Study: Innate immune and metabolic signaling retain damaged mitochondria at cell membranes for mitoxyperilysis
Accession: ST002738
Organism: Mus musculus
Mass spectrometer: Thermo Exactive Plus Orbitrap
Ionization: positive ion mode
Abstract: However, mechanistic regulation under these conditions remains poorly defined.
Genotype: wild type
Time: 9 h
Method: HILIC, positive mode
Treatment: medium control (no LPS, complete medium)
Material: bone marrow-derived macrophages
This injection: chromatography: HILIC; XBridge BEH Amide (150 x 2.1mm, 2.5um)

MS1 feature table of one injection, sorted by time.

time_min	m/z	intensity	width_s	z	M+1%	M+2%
3.95	308.2423	3.8e5	16	-	-	-
3.95	86.0600	3.0e5	62	-	-	-
3.95	239.2001	2.6e5	32	-	-	-
3.95	183.1015	2.3e5	12	-	-	-
3.95	281.2106	2.3e5	9	-	-	-
3.99	133.0647	2.1e6	9	-	-	-
3.99	251.1273	2.0e6	9	-	-	-
3.99	458.2529	1.0e6	7	-	-	-
3.99	158.1539	1.0e6	7	-	-	-
3.99	213.1460	9.8e5	7	-	-	-
3.99	74.1133	9.3e5	12	-	-	-
3.99	217.1220	6.4e5	7	-	-	-
3.99	125.0957	4.2e5	14	-	-	-
3.99	399.2156	4.0e5	9	-	-	-
3.99	444.2736	3.9e5	9	-	-	-
3.99	227.1638	3.4e5	12	-	-	-
3.99	167.1429	3.0e5	44	-	-	-
3.99	253.1794	2.9e5	39	-	-	-
3.99	165.0909	2.5e5	14	-	-	-
4.03	396.2946	3.1e6	9	-	-	-
4.03	163.1116	9.6e5	9	-	-	-
4.03	413.1949	5.6e5	12	-	-	-
4.03	197.1171	5.0e5	14	-	-	-
4.03	225.1481	3.9e5	21	-	-	-
4.03	211.0938	3.5e5	12	-	-	-
4.03	225.1846	3.2e5	18	-	-	-
4.03	151.1481	2.3e5	49	-	-	-
4.07	366.2840	1.4e6	9	-	-	-
4.07	74.0795	1.0e6	48	-	-	-
4.07	211.1326	9.1e5	16	-	-	-
4.07	438.3779	8.1e5	9	-	-	-
4.07	172.1694	7.5e5	11	-	-	-
4.07	312.2889	5.8e5	12	-	-	-
4.07	74.1032	5.5e5	39	-	-	-
4.07	279.2158	5.1e5	9	-	-	-
4.07	199.1315	3.9e5	14	-	-	-
4.07	332.2422	3.4e5	18	-	-	-
4.07	274.2007	3.1e5	16	-	-	-
4.07	324.2735	3.1e5	11	-	-	-
4.07	147.1167	3.0e5	32	-	-	-
4.07	237.1844	2.7e5	44	-	-	-
4.07	209.1165	2.2e5	25	-	-	-
4.11	359.2030	2.6e6	14	1	14	-
4.11	337.2212	1.3e6	16	-	-	-
4.11	117.0909	1.2e6	14	-	-	-
4.11	205.1432	1.1e6	9	-	-	-
4.11	175.1327	8.3e5	9	-	-	-
4.11	452.3938	4.9e5	11	-	-	-
4.11	239.1637	4.6e5	35	-	-	-
4.11	74.0894	3.8e5	23	-	-	-
4.11	360.2735	3.5e5	23	-	-	-
4.11	197.1534	3.2e5	44	-	-	-
4.11	151.1117	3.0e5	37	-	-	-
4.15	354.2476	3.2e6	14	1	15	-
4.15	498.8031	2.4e6	11	2	47	-
4.15	640.3909	2.1e6	9	2	74	-
4.15	382.2789	2.0e6	14	1	21	-
4.15	238.1644	1.8e6	7	-	-	-
4.15	521.6565	1.5e6	11	3	90	-
4.15	781.9790	1.5e6	9	2	101	-
4.15	427.2631	1.3e6	11	3	52	-
4.15	616.0477	1.3e6	11	3	100	-
4.15	252.1800	1.2e6	9	-	-	-
4.15	345.1874	1.0e6	16	-	-	-
4.15	391.7445	8.3e5	9	-	-	-
4.15	272.1850	8.0e5	11	-	-	-
4.15	462.5392	7.8e5	11	-	-	-
4.15	391.4935	7.5e5	11	-	-	-
4.15	203.1276	7.3e5	11	-	-	-
4.15	462.2881	6.7e5	11	2	61	-
4.15	323.2055	6.1e5	11	-	-	-
4.15	153.1273	5.9e5	11	-	-	-
4.15	712.4107	4.6e5	16	-	-	-
4.15	207.1377	4.5e5	25	-	-	-
4.15	533.5850	3.0e5	9	-	-	-
4.18	340.2320	1.6e6	18	-	-	-
4.18	264.1718	1.1e6	9	-	-	-
4.18	74.0794	9.7e5	9	-	-	-
4.18	265.2003	7.2e5	16	-	-	-
4.18	127.0753	7.1e5	11	-	-	-
4.18	219.1376	6.7e5	9	-	-	-
4.18	287.1820	5.7e5	11	-	-	-
4.18	710.4400	5.3e5	11	3	128	-
4.18	533.3344	5.2e5	11	-	-	-
4.18	125.0958	5.1e5	11	-	-	-
4.18	183.1378	5.0e5	25	-	-	-
4.18	331.1717	4.0e5	12	-	-	-
4.18	426.6673	3.8e5	9	-	-	-
4.18	310.2579	3.7e5	14	-	-	-
4.18	302.2318	3.3e5	16	-	-	-
4.18	120.0573	3.3e5	18	-	-	-
4.18	73.0649	2.4e5	23	-	-	-
4.18	177.1273	2.2e5	48	-	-	-
4.18	163.1479	2.2e5	41	-	-	-
4.18	223.1301	2.2e5	14	-	-	-
4.22	74.0601	2.5e6	9	-	-	-
4.22	282.1904	1.8e6	16	-	-	-
4.22	482.4044	7.3e5	9	-	-	-
4.22	123.1167	7.0e5	39	-	-	-
4.22	318.2266	6.6e5	11	-	-	-
4.22	170.1174	5.0e5	7	-	-	-
4.22	169.1221	3.6e5	37	-	-	-
4.22	496.4202	3.1e5	9	-	-	-
4.22	97.1011	2.9e5	53	-	-	-
4.22	129.0909	2.7e5	53	-	-	-
4.22	251.1637	2.5e5	39	-	-	-
4.22	161.1324	2.4e5	32	-	-	-
4.26	468.3886	5.7e5	9	-	-	-
4.26	229.1408	5.7e5	16	-	-	-
4.26	184.1694	5.4e5	12	-	-	-
4.26	246.1694	4.5e5	28	-	-	-
4.26	295.1898	4.2e5	14	-	-	-
4.26	223.1689	4.2e5	44	-	-	-
4.26	73.0284	3.8e5	25	-	-	-
4.26	326.2164	3.4e5	21	-	-	-
4.26	149.1324	3.1e5	44	-	-	-
4.26	141.1273	2.8e5	37	-	-	-
4.26	165.1273	2.7e5	37	-	-	-
4.30	231.1586	3.3e6	12	-	-	-
4.30	229.1042	2.9e6	9	-	-	-
4.30	207.1224	2.5e6	9	-	-	-
4.30	229.1542	1.8e6	9	-	-	-
4.30	187.0963	1.7e6	7	-	-	-
4.30	322.2578	8.7e5	14	-	-	-
4.30	224.1488	8.2e5	9	-	-	-
4.30	103.0753	6.3e5	12	-	-	-
4.30	269.1741	2.7e5	18	-	-	-
4.30	189.1124	2.6e5	46	-	-	-
4.30	209.1534	2.6e5	51	-	-	-
4.34	154.1225	2.0e6	9	-	-	-
4.34	74.1134	7.5e5	21	-	-	-
4.34	320.2059	6.6e5	12	-	-	-
4.34	330.2265	6.0e5	11	-	-	-
4.34	149.0596	5.9e5	11	-	-	-
4.34	233.1168	4.8e5	14	-	-	-
4.34	320.2422	3.5e5	14	-	-	-
4.34	210.1809	2.8e5	35	-	-	-
4.34	113.0960	2.7e5	55	-	-	-
4.38	119.0854	1.5e6	11	-	-	-
4.38	241.1770	1.2e6	7	-	-	-
4.38	127.1116	1.2e6	12	-	-	-
4.38	251.1483	9.8e5	12	-	-	-
4.38	513.8083	8.8e5	9	-	-	-
4.38	743.4300	8.6e5	12	-	-	-
4.38	102.0549	8.5e5	9	-	-	-
4.38	302.1954	8.2e5	11	-	-	-
4.38	139.1117	7.9e5	37	-	-	-
4.38	372.2188	7.3e5	9	-	-	-
4.38	179.1065	6.1e5	25	-	-	-
4.38	655.3962	5.8e5	9	2	63	-
4.38	273.1302	5.7e5	25	-	-	-
4.38	125.0958	5.6e5	11	-	-	-
4.38	526.4309	5.4e5	9	-	-	-
4.38	268.1748	4.7e5	11	-	-	-
4.38	265.1751	3.9e5	14	-	-	-
4.38	297.1662	2.9e5	9	-	-	-
4.38	239.1268	2.6e5	14	-	-	-
4.38	392.2632	2.5e5	28	-	-	-
4.38	630.7230	2.4e5	14	-	-	-
4.38	133.1011	2.4e5	46	-	-	-
4.41	315.1769	3.3e6	9	-	-	-
4.41	338.2528	2.1e6	9	-	-	-
4.41	474.2689	1.6e6	12	-	-	-
4.41	255.1197	1.3e6	11	-	-	-
4.41	97.0647	1.2e6	23	-	-	-
4.41	121.1011	1.2e6	23	-	-	-
4.41	215.1275	1.1e6	11	-	-	-
4.41	199.1327	9.4e5	9	-	-	-
4.41	173.1171	8.6e5	16	-	-	-
4.41	461.2568	8.6e5	21	-	-	-
4.41	181.1221	8.0e5	16	-	-	-
4.41	278.1955	5.5e5	11	-	-	-
4.41	111.0804	5.2e5	44	-	-	-
4.41	293.1950	5.1e5	12	-	-	-
4.41	158.0963	4.9e5	7	-	-	-
4.41	200.1643	3.3e5	32	-	-	-
4.41	221.1532	2.8e5	44	-	-	-
4.41	179.1429	2.5e5	35	-	-	-
4.41	300.1797	2.3e5	16	-	-	-
4.45	208.1541	2.7e6	9	-	-	-
4.45	298.2005	1.1e6	9	-	-	-
4.45	348.2371	8.7e5	16	1	21	-
4.45	133.0647	8.6e5	21	-	-	-
4.45	376.2683	8.1e5	18	-	-	-
4.45	207.1588	6.8e5	9	-	-	-
4.45	137.0960	6.5e5	30	-	-	-
4.45	133.0858	4.5e5	12	-	-	-
4.45	167.1065	4.4e5	14	-	-	-
4.45	570.4562	4.2e5	9	-	-	-
4.45	85.0647	3.7e5	32	-	-	-
4.45	325.1613	2.3e5	9	-	-	-
4.49	183.1015	3.8e5	16	-	-	-
4.49	215.1751	3.2e5	11	-	-	-
4.49	181.1585	2.5e5	23	-	-	-
4.49	521.3179	2.2e5	16	-	-	-
4.53	217.1432	1.9e6	9	-	-	-
4.53	252.1800	9.8e5	9	-	-	-
4.53	182.1539	7.1e5	9	-	-	-
4.53	567.3630	6.0e5	12	-	-	-
4.53	130.1226	2.2e5	14	-	-	-
4.57	140.1069	1.1e6	9	-	-	-
4.57	301.2114	1.1e6	11	-	-	-
4.57	379.2268	7.4e5	14	-	-	-
4.57	336.2371	5.3e5	14	-	-	-
4.57	169.1334	4.8e5	9	-	-	-
4.57	313.1614	3.2e5	12	-	-	-
4.57	186.1487	3.0e5	30	-	-	-
4.57	334.2216	2.3e5	12	-	-	-
4.61	384.2947	1.3e6	11	-	-	-
4.61	504.8259	8.4e5	16	-	-	-
4.61	367.2681	7.8e5	11	-	-	-
4.61	119.0815	7.6e5	21	-	-	-
4.61	504.5753	7.4e5	16	2	97	-
4.61	404.0621	7.4e5	7	-	-	-
4.61	112.0868	7.2e5	14	-	-	-
4.61	347.6269	6.5e5	14	-	-	-
4.61	866.5518	5.9e5	9	2	95	-
4.61	412.3259	5.6e5	7	-	-	-
4.61	672.4304	4.8e5	14	-	-	-
4.61	103.0865	4.5e5	36	-	-	-
4.61	109.0760	4.2e5	131	-	-	-
4.64	107.0603	3.2e6	14	-	-	-
4.64	362.9858	3.1e6	9	2	43	-
4.64	474.2687	3.1e6	9	1	26	-
4.64	363.2366	2.6e6	9	-	-	-
4.64	724.9638	2.0e6	9	2	98	-
4.64	578.0382	1.8e6	9	3	80	-
4.64	433.7804	1.7e6	9	-	-	-
4.64	434.0313	1.6e6	16	2	36	-
4.64	290.5902	8.5e5	7	-	-	-
4.64	347.4262	8.3e5	16	-	-	-
4.64	347.2254	7.1e5	16	-	-	-
4.64	301.1612	6.6e5	11	-	-	-
4.64	72.0444	5.7e5	41	-	-	-
4.64	399.2471	4.5e5	14	-	-	-
4.64	398.9962	4.1e5	11	-	-	-
4.64	357.2309	3.7e5	14	-	-	-
4.64	87.0552	2.7e5	117	-	-	-
4.64	575.3697	2.6e5	16	-	-	-
4.64	451.6239	2.5e5	14	-	-	-
4.64	84.0443	2.3e5	32	-	-	-
4.68	125.0821	2.9e6	25	-	-	-
4.68	292.1913	2.3e6	7	2	22	-
4.68	135.0790	2.1e6	9	-	-	-
4.68	292.4422	1.8e6	7	-	-	-
4.68	330.2266	1.6e6	11	-	-	-
4.68	851.3939	1.4e6	14	1	48	-
4.68	94.0525	1.3e6	14	-	-	-
4.68	437.2669	1.1e6	7	3	86	-
4.68	393.7540	9.8e5	9	-	-	-
4.68	140.0579	6.4e5	32	-	-	-
4.68	655.3966	5.5e5	16	2	85	-
4.68	66.0339	4.3e5	36	-	-	-
4.68	400.2107	3.7e5	9	-	-	-
4.68	531.9945	3.7e5	18	3	58	-
4.68	108.0681	3.7e5	20	-	-	-
4.68	107.0854	3.5e5	14	-	-	-
4.68	445.0379	3.4e5	11	-	-	-
4.68	223.0633	3.3e5	14	-	-	-
4.68	243.1347	2.6e5	32	-	-	-
4.72	175.1327	3.0e6	14	-	-	-
4.72	503.3240	2.8e6	9	1	29	28
4.72	135.0803	2.4e6	11	-	-	-
4.72	473.2638	2.2e6	14	-	-	-
4.72	177.1119	1.5e6	9	-	-	-
4.72	253.1639	1.5e6	9	-	-	-
4.72	456.2735	1.1e6	9	-	-	-
4.72	222.1696	1.1e6	9	-	-	-
4.72	428.2422	1.0e6	9	-	-	-
4.72	882.5653	1.0e6	16	1	50	-
4.72	233.1743	9.2e5	11	-	-	-
4.72	513.8085	8.7e5	16	2	58	-
4.72	324.2735	8.6e5	11	-	-	-
4.72	193.1433	8.0e5	14	-	-	-
4.72	382.3153	7.4e5	14	-	-	-
4.72	295.1168	7.2e5	11	-	-	-
4.72	397.2001	7.0e5	11	-	-	-
4.72	413.1949	7.0e5	14	-	-	-
4.72	119.0839	6.3e5	14	-	-	-
4.72	289.1404	5.9e5	14	-	-	-
4.72	453.1667	5.4e5	14	-	-	-
4.72	527.3110	5.3e5	9	-	-	-
4.72	347.1821	5.0e5	9	-	-	-
4.72	383.1843	4.8e5	16	-	-	-
4.72	270.2503	4.2e5	18	-	-	-
4.72	229.1583	3.0e5	34	-	-	-
4.72	147.0790	2.9e5	36	-	-	-
4.72	593.0481	2.9e5	11	-	-	-
4.72	91.0541	2.8e5	9	-	-	-
4.72	410.2646	2.5e5	14	-	-	-
4.72	158.1175	2.4e5	18	-	-	-
4.76	342.8742	1.1e6	14	-	-	-
4.76	135.1014	7.3e5	11	-	-	-
4.76	373.9922	6.1e5	14	-	-	-
4.76	157.0837	5.8e5	9	-	-	-
4.76	376.3124	4.4e5	18	-	-	-
4.76	303.1981	3.6e5	14	-	-	-
4.76	103.0752	3.3e5	9	-	-	-
4.76	363.7380	2.6e5	16	-	-	-
4.79	372.2189	2.1e6	11	2	41	-
4.79	138.0913	1.8e6	9	-	-	-
4.79	223.1050	1.2e6	9	-	-	-
4.79	403.9284	1.1e6	14	3	58	-
4.79	294.1903	9.6e5	7	-	-	-
4.79	605.3894	6.9e5	14	-	-	-
4.79	531.6602	6.5e5	16	-	-	-
4.79	743.4305	6.1e5	14	-	-	-
4.79	193.1385	5.1e5	18	-	-	-
4.79	428.3209	5.1e5	9	-	-	-
4.79	434.3104	3.4e5	14	-	-	-
4.79	374.2432	3.3e5	9	-	-	-
4.79	746.9776	3.2e5	11	-	-	-
4.79	111.0801	2.6e5	18	-	-	-
4.83	68.0496	1.7e6	25	-	-	-
4.83	113.0708	1.1e6	30	-	-	-
4.83	112.0630	6.4e5	36	-	-	-
4.83	100.0392	6.1e5	39	-	-	-
4.83	498.3214	6.0e5	14	3	124	-
4.83	125.0709	4.7e5	39	-	-	-
4.83	180.0959	4.3e5	34	-	-	-
4.83	100.0586	4.3e5	36	-	-	-
4.83	336.2371	4.0e5	14	-	-	-
4.83	82.0418	3.0e5	43	-	-	-
4.83	93.0447	2.4e5	18	-	-	-
4.83	282.1805	2.4e5	37	-	-	-
4.83	220.1190	2.3e5	29	-	-	-
4.83	294.2268	2.2e5	16	-	-	-
4.87	125.0839	2.8e6	11	-	-	-
4.87	161.0821	2.8e6	36	-	-	-
4.87	460.2536	2.5e6	7	-	-	-
4.87	202.1086	1.8e6	23	-	-	-
4.87	243.1198	1.6e6	9	-	-	-
4.87	166.0974	1.2e6	16	-	-	-
4.87	126.0661	1.1e6	25	-	-	-
4.87	181.1082	7.1e5	25	-	-	-
4.87	120.0808	6.5e5	9	-	-	-
4.87	309.5355	4.6e5	18	3	52	-
4.87	262.8385	4.4e5	16	-	-	-
4.87	313.1614	3.6e5	14	-	-	-
4.87	467.3471	3.0e5	16	-	-	-
4.87	171.1378	2.7e5	32	-	-	-
4.87	227.1638	2.2e5	14	-	-	-
4.91	158.1539	3.3e6	18	1	9	-
4.91	253.1640	1.5e6	7	-	-	-
4.91	375.2344	1.4e6	11	-	-	-
4.91	463.8002	9.7e5	16	2	54	-
4.91	405.5233	9.0e5	14	-	-	-
4.91	370.2790	8.5e5	11	-	-	-
4.91	170.1538	6.5e5	11	-	-	-
4.91	134.0712	5.9e5	29	-	-	-
4.91	102.0912	4.5e5	18	-	-	-
4.91	398.3102	4.4e5	9	-	-	-
4.91	605.8907	4.0e5	11	-	-	-
4.91	201.1596	3.8e5	9	-	-	-
4.91	177.1089	3.3e5	25	-	-	-
4.91	152.0454	3.0e5	20	-	-	-
4.91	476.3182	2.9e5	14	-	-	-
4.91	189.1127	2.6e5	32	-	-	-
4.95	456.7925	1.9e6	7	2	53	-
4.95	243.1699	1.3e6	25	-	-	-
4.95	215.1387	7.6e5	9	-	-	-
4.95	74.0796	7.6e5	27	-	-	-
4.95	405.7744	6.1e5	11	-	-	-
4.95	643.4149	5.9e5	16	-	-	-
4.95	273.1303	4.7e5	9	-	-	-
4.95	183.1621	3.2e5	16	-	-	-
4.95	268.1749	2.9e5	11	-	-	-
4.95	160.1331	2.3e5	23	-	-	-
4.98	334.7288	3.0e6	9	-	-	-
4.98	667.9487	2.4e6	13	2	66	-
4.98	329.1561	2.0e6	11	-	-	-
4.98	322.2109	1.9e6	11	2	32	-
4.98	126.1276	1.9e6	206	-	-	-
4.98	124.1119	1.1e6	156	-	-	-
4.98	267.7839	9.4e5	9	-	-	-
4.98	213.1595	8.8e5	9	-	-	-
4.98	380.2997	5.3e5	11	-	-	-
4.98	493.6494	4.5e5	20	3	123	-
4.98	186.1488	4.2e5	16	-	-	-
4.98	394.2789	3.9e5	23	-	-	-
4.98	370.4885	3.2e5	14	-	-	-
4.98	422.3104	3.1e5	14	-	-	-
4.98	329.1929	3.1e5	23	-	-	-
4.98	326.2681	2.9e5	43	-	-	-
4.98	669.4533	2.8e5	11	-	-	-
5.02	132.1018	2.3e6	9	-	-	-
5.02	380.2634	2.0e6	14	1	17	-
5.02	263.6836	1.7e6	7	-	-	-
5.02	219.1588	1.4e6	11	-	-	-
5.02	271.1536	1.2e6	9	-	-	-
5.02	113.0596	9.7e5	14	-	-	-
5.02	324.2008	8.5e5	7	-	-	-
5.02	263.9346	8.2e5	9	-	-	-
5.02	540.0285	8.0e5	16	3	107	-
5.02	238.2272	6.0e5	149	-	-	-
5.02	125.0959	5.2e5	41	-	-	-
5.02	152.1432	4.4e5	227	-	-	-
5.02	123.1165	4.3e5	32	-	-	-
5.02	810.0380	3.7e5	11	-	-	-
5.02	476.0675	3.4e5	11	-	-	-
